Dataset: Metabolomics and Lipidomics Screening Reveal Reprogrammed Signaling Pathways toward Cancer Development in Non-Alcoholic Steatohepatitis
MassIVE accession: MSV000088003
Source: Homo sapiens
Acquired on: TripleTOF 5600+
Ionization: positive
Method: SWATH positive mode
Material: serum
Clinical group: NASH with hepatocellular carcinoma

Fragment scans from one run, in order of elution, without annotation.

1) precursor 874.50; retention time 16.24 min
strong (>30%): 861.597 860.596 857.348 532.279
medium (5-30%): 867.483 863.409 862.581 857.497 856.570 855.153

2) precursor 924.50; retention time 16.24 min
strong (>30%): 917.347 916.143 915.434 914.509 909.571 906.601 904.647 904.599 884.224 532.286

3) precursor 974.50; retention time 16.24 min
strong (>30%): 970.561 969.567 966.508 965.571 963.524 960.501 956.453 953.392 952.679 532.288

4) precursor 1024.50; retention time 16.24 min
strong (>30%): 1018.651 1018.578 1016.585 1015.614 1013.589 1009.542 1008.289 1007.505 1005.469 532.288

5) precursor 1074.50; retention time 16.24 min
strong (>30%): 1068.583 1067.527 1066.447 1066.170 1061.511 1060.588 1054.567 1052.905 1052.593 416.206

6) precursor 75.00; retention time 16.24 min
strong (>30%): 69.045 59.050
medium (5-30%): 72.080 70.065 61.030 60.081 58.065 53.037 53.002
weak (<5%): 51.023

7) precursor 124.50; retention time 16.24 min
strong (>30%): 118.088 65.040 59.050 58.066
medium (5-30%): 121.028 107.077 77.039 73.066 72.081 59.073

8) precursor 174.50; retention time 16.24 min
strong (>30%): 163.039 162.113 158.152 149.022 135.043 105.069 73.063
medium (5-30%): 163.124 135.101 117.058

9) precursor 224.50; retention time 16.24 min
strong (>30%): 220.182 205.158 149.023
medium (5-30%): 219.175 217.112 165.055 163.039 159.067 129.068 93.070

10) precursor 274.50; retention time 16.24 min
strong (>30%): 149.024
medium (5-30%): 270.282 256.301 205.086 150.028
weak (<5%): 201.046 133.098 121.028 112.895 57.070

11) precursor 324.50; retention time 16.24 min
strong (>30%): 320.297 318.300 315.182 312.327 299.195 277.218 243.125 241.109 169.051 167.035

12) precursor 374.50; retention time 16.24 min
strong (>30%): 359.163 353.212 353.140 257.074 149.025
medium (5-30%): 355.153 355.077 351.194 201.048 193.103

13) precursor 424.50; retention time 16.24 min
strong (>30%): 415.121 409.186 373.158 273.068 119.083
medium (5-30%): 419.208 415.220 408.289 407.279 403.245

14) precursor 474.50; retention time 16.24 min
strong (>30%): 184.072
medium (5-30%): 465.125 464.296 453.171 446.122 445.119 429.090 341.015 185.075 104.105

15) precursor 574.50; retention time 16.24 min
strong (>30%): 563.325 561.293 560.203 559.208 557.341 556.288 337.278
medium (5-30%): 571.284 569.311 552.415

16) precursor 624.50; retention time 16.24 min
strong (>30%): 617.364 616.173 612.184 611.190 610.186 604.296 603.301 361.276 355.073
medium (5-30%): 621.308

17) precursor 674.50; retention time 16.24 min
strong (>30%): 661.390 660.261 659.261
medium (5-30%): 664.164 663.393 662.411 660.444 532.289 429.094 371.232

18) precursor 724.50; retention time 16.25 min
strong (>30%): 718.352 717.215 709.410 706.424 705.416 704.479
medium (5-30%): 716.368 714.429 707.410 693.466

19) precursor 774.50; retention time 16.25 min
strong (>30%): 772.534 769.447 768.511 758.223 755.437 754.409
medium (5-30%): 769.352 759.345 759.218 751.448

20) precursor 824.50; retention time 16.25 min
strong (>30%): 819.390 817.561 816.562 813.532 812.528 811.519 533.287 532.279
medium (5-30%): 814.475 697.210

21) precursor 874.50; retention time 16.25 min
strong (>30%): 863.407 861.576 860.600 860.480 856.604 852.452 532.275
medium (5-30%): 863.589 862.610 856.540

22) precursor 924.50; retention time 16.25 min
strong (>30%): 922.502 922.296 922.022 921.546 917.356 913.489 909.339 905.602 904.631 532.280

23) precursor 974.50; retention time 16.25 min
strong (>30%): 970.559 969.578 968.569 965.539 956.279 955.499 954.974 952.649 951.298 532.283

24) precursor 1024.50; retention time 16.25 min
strong (>30%): 1018.532 1013.616 1011.588 1010.607 1009.583 1008.142 1006.161 1006.059 1005.611 532.282

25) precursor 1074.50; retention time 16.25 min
strong (>30%): 1071.445 1064.499 1063.594 1059.540 1055.462 1054.667 1052.537 645.297 532.288 416.211

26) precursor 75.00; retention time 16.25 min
strong (>30%): 59.051
medium (5-30%): 72.080 70.065 69.044 60.080 60.044 57.062 53.001 51.023
weak (<5%): 61.029

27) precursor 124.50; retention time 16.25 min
strong (>30%): 118.088 65.039 59.050 58.066
medium (5-30%): 121.030 108.080 107.075 91.055 73.066 59.073

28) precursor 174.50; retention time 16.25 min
strong (>30%): 163.040 158.155 157.085 149.024 135.103 135.044 130.065 73.064
medium (5-30%): 133.099 105.070

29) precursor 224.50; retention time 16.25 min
strong (>30%): 205.158 159.066 149.023
medium (5-30%): 220.182 219.176 207.162 177.056 165.056 145.102 91.056

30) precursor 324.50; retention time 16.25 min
strong (>30%): 320.294 312.325 241.107 169.051 167.034 125.022
medium (5-30%): 318.299 302.302 277.896 197.924

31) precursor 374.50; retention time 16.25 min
strong (>30%): 359.152 355.150 353.211 353.141 351.194 257.073 149.024
medium (5-30%): 365.284 355.073 354.214

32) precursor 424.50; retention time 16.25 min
strong (>30%): 416.128 415.121 408.285 373.158 119.084
medium (5-30%): 421.225 419.215 417.114 409.171 377.165

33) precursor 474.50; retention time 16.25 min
strong (>30%): 184.073
medium (5-30%): 465.126 453.170 446.119 445.119 429.093 341.020 257.227 185.078 104.106

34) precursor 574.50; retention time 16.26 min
strong (>30%): 565.298 562.307 561.285 560.210 559.211 557.361 556.287 552.412 551.288 337.273

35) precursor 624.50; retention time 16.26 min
strong (>30%): 621.301 617.366 616.167 612.185 611.188 610.187 604.296 603.292 361.273 355.069

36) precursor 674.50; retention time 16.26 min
strong (>30%): 661.383 660.264 659.259
medium (5-30%): 663.385 662.400 661.253 660.463 657.351 429.088 355.066

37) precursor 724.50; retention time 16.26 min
strong (>30%): 719.438 717.216 711.408 710.415 709.410 708.414 706.404 705.416 415.253 415.121

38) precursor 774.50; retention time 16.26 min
strong (>30%): 772.549 769.466 763.387 760.220 759.230 758.223 755.443 754.437 751.453 453.166

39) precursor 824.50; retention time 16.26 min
strong (>30%): 819.395 817.568 816.571 813.451 812.540 801.400 532.293 503.313
medium (5-30%): 822.411 818.453

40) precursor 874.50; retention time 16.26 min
strong (>30%): 861.595 860.582 858.497 857.351
medium (5-30%): 872.488 871.506 864.382 858.365 854.523 532.273

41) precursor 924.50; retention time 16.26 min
strong (>30%): 922.012 921.518 917.446 917.346 912.503 907.467 905.622 904.594 901.354 532.266

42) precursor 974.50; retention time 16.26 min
strong (>30%): 972.584 972.161 970.550 969.549 965.547 963.538 959.590 955.525 951.467 532.285

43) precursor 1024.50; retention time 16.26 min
strong (>30%): 1022.258 1021.563 1019.643 1015.537 1013.598 1009.703 1009.572 1009.479 1002.791 532.281

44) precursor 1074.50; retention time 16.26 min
strong (>30%): 1071.175 1070.246 1067.545 1063.074 1059.117 1058.722 1058.589 1057.601 1050.780 532.286

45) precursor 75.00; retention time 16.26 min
strong (>30%): 59.049
medium (5-30%): 72.045 70.063 69.043 65.039 61.034 60.053 53.039 53.002 51.023

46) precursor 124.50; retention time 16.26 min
strong (>30%): 118.085 73.064 59.049 58.064
medium (5-30%): 122.095 121.027 93.057 72.081 65.038 59.073

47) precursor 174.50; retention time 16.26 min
strong (>30%): 163.038 162.109 158.153 149.022 135.042
medium (5-30%): 158.098 156.081 135.098 105.070 73.064

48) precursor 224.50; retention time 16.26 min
strong (>30%): 220.182 205.156 165.056 159.065 149.023
medium (5-30%): 219.176 177.053 141.000 93.071 91.055

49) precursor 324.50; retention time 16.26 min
strong (>30%): 318.300 312.328 293.207 243.124 241.110 169.051 167.034 125.023
medium (5-30%): 277.898 197.928

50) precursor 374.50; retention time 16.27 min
strong (>30%): 359.154 355.144 353.207 353.134 257.071 149.022
medium (5-30%): 367.242 351.195 258.072 193.099

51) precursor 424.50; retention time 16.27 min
strong (>30%): 419.228 416.131 415.221 415.123 408.298 377.169 373.160 273.069 119.085 112.895

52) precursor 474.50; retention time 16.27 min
strong (>30%): 184.073
medium (5-30%): 465.125 453.166 445.119 429.088 341.019 311.259 257.227 185.076 104.106

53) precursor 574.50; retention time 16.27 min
strong (>30%): 571.294 566.381 563.322 562.290 561.283 560.200 559.200 556.280 337.273 239.148

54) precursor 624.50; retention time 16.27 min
strong (>30%): 621.303 617.356 616.163 612.179 611.180 610.183 604.287 603.291 361.272 355.068

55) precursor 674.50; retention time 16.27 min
strong (>30%): 661.387 660.260 659.261
medium (5-30%): 664.394 664.171 663.384 662.402 660.453 655.334 429.082

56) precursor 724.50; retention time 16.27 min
strong (>30%): 709.412 706.423 705.418 704.468 702.367 399.148
medium (5-30%): 715.457 711.367 703.375 415.121

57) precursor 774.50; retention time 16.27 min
strong (>30%): 772.541 769.431 759.240 758.225 753.433 751.460
medium (5-30%): 771.475 760.214 759.362 750.450

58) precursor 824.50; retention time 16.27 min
strong (>30%): 817.576 816.561 532.285
medium (5-30%): 822.452 821.576 820.411 819.391 813.455 812.540 802.491

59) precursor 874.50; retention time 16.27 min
strong (>30%): 872.972 870.446 866.326 862.450 861.593 860.593 859.344 857.364 853.399 851.533

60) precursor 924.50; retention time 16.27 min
strong (>30%): 917.340 914.682 909.320 908.248 907.404 904.615 903.054 902.511 900.588 532.276

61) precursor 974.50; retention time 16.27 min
strong (>30%): 969.793 969.573 967.412 963.429 960.506 958.459 955.569 952.443 697.209 532.272

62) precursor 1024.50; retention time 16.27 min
strong (>30%): 1022.284 1021.980 1016.078 1015.347 1011.512 1011.468 1009.582 1009.313 532.279 416.215

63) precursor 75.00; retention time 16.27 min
strong (>30%): 69.044 59.049
medium (5-30%): 67.057 61.039 61.033 60.080 60.050 58.028 55.051 53.001

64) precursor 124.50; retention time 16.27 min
strong (>30%): 118.085 58.064
medium (5-30%): 121.028 114.089 108.078 73.063 72.079 65.037 59.071 59.048

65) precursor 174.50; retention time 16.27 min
strong (>30%): 163.038 162.110 158.152 149.022 135.102 135.043 73.064
medium (5-30%): 170.094 158.092 150.023

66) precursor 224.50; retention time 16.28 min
strong (>30%): 205.159 165.056 159.066 149.024
medium (5-30%): 220.180 219.177 217.108 163.039 129.070 93.070

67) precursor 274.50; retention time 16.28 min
strong (>30%): 149.023
medium (5-30%): 270.280 256.300 205.084 150.026
weak (<5%): 257.303 249.186 201.046 121.028 57.070

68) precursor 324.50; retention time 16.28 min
strong (>30%): 318.298 312.327 304.296 297.242 277.893 243.122 241.106 169.049 167.033 125.022

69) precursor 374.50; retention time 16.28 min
strong (>30%): 359.155 353.204 257.072 149.022
medium (5-30%): 371.281 353.137 351.194 258.075 201.045 193.099

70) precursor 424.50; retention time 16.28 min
strong (>30%): 420.256 416.124 415.120 409.157 408.288 378.168 373.154 273.068 149.022 119.083

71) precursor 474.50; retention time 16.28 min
strong (>30%): 184.075
medium (5-30%): 465.128 453.168 445.116 429.087 341.017 311.258 257.228 185.077 104.108

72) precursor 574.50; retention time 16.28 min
strong (>30%): 565.328 562.320 561.289 560.199 559.210 557.364 556.276 528.166 527.174 337.273

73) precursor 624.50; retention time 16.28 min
strong (>30%): 621.302 617.358 616.164 612.182 611.176 610.178 603.291 361.271 355.066 287.234

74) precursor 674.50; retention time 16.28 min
strong (>30%): 661.389 660.264 659.261
medium (5-30%): 663.400 662.390 661.264 657.359 527.184 429.093 341.024

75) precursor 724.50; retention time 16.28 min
strong (>30%): 717.217 711.424 709.406 707.420 705.419 704.482
medium (5-30%): 718.276 713.411 710.415 706.430

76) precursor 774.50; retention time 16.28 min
strong (>30%): 772.533 770.508 769.426 760.222 759.387 758.218 754.424
medium (5-30%): 759.225 751.433 750.447

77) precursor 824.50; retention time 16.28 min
strong (>30%): 822.428 817.583 816.559 809.375 532.273
medium (5-30%): 819.553 813.464 812.526 805.461 801.472

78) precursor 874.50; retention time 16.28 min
strong (>30%): 870.437 867.490 865.544 861.582 860.590 857.567 857.366 852.479 547.335 532.281

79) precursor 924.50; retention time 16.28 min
strong (>30%): 921.504 919.563 919.349 917.822 907.560 904.616 901.549 884.251 532.273 527.184

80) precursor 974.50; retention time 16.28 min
strong (>30%): 969.560 966.525 966.339 963.525 957.495 954.568 954.427 951.456 950.563 532.280

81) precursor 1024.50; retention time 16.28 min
strong (>30%): 1020.407 1015.343 1015.035 1014.582 1013.664 1012.557 1007.535 1006.080 1001.379 532.277

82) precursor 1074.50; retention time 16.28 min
strong (>30%): 1071.431 1070.570 1062.640 1059.567 1058.636 1058.410 1051.472 659.247 532.281 516.306

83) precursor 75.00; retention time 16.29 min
strong (>30%): 59.050
medium (5-30%): 72.080 70.062 69.045 61.039 60.082 60.051 58.066 55.054 53.001

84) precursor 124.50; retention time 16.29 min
strong (>30%): 118.086 73.065 58.066
medium (5-30%): 122.098 119.090 114.093 72.081 65.039 59.073 59.050

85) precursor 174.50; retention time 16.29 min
strong (>30%): 163.123 163.040 158.153 153.066 152.146 149.022 135.046 77.038 73.063
medium (5-30%): 133.063

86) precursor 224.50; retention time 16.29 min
strong (>30%): 220.183 205.161 149.023 93.070
medium (5-30%): 219.176 217.110 209.156 163.036 159.067 145.101

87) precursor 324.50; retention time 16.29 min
strong (>30%): 318.299 315.182 312.328 295.224 279.232 241.109 169.048 167.033 125.024
medium (5-30%): 307.247

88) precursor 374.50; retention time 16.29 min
strong (>30%): 355.071 353.203 353.137 351.196 257.070 149.023
medium (5-30%): 359.158 355.220 355.145 354.217

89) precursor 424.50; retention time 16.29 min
strong (>30%): 415.128 409.260 409.174 408.285 407.280 373.155 273.069 185.121 119.086
medium (5-30%): 221.084

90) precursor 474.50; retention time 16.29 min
strong (>30%): 184.072
medium (5-30%): 453.167 446.116 445.122 429.087 341.018 258.233 257.225 185.075 104.106

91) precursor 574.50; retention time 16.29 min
strong (>30%): 570.299 566.380 563.327 561.305 560.204 559.195 557.272 556.279 552.407 337.274

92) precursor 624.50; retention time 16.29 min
strong (>30%): 617.365 616.168 612.182 611.178 610.179 603.289 361.272 355.069
medium (5-30%): 621.302 356.069

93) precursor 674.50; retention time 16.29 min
strong (>30%): 661.393 660.258 659.251
medium (5-30%): 665.357 662.407 661.261 655.287 429.092 371.228 341.021

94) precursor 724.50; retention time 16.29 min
strong (>30%): 712.440 709.419 707.412 706.425 705.417 701.375 532.275
medium (5-30%): 722.365 720.318 719.360

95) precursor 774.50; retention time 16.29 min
strong (>30%): 772.534 769.419 759.221 758.212 754.422 751.450
medium (5-30%): 770.505 766.369 761.568 759.454

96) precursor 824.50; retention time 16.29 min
strong (>30%): 817.564 816.554 813.499 812.521 801.425 532.284
medium (5-30%): 809.382 804.347 697.222 415.117

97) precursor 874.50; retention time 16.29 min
strong (>30%): 861.586 860.598 857.341 856.560 532.285
medium (5-30%): 863.506 862.465 858.427 857.397 850.571

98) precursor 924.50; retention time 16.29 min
strong (>30%): 921.542 917.532 914.520 912.997 912.513 908.499 905.603 904.619 901.540 532.281

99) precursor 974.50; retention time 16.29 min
strong (>30%): 971.575 969.587 967.548 965.528 963.012 955.528 954.556 952.435 951.459 532.275

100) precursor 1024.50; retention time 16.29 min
strong (>30%): 1022.561 1018.738 1016.368 1011.520 1010.588 1006.002 1003.649 1001.392 697.224 532.274
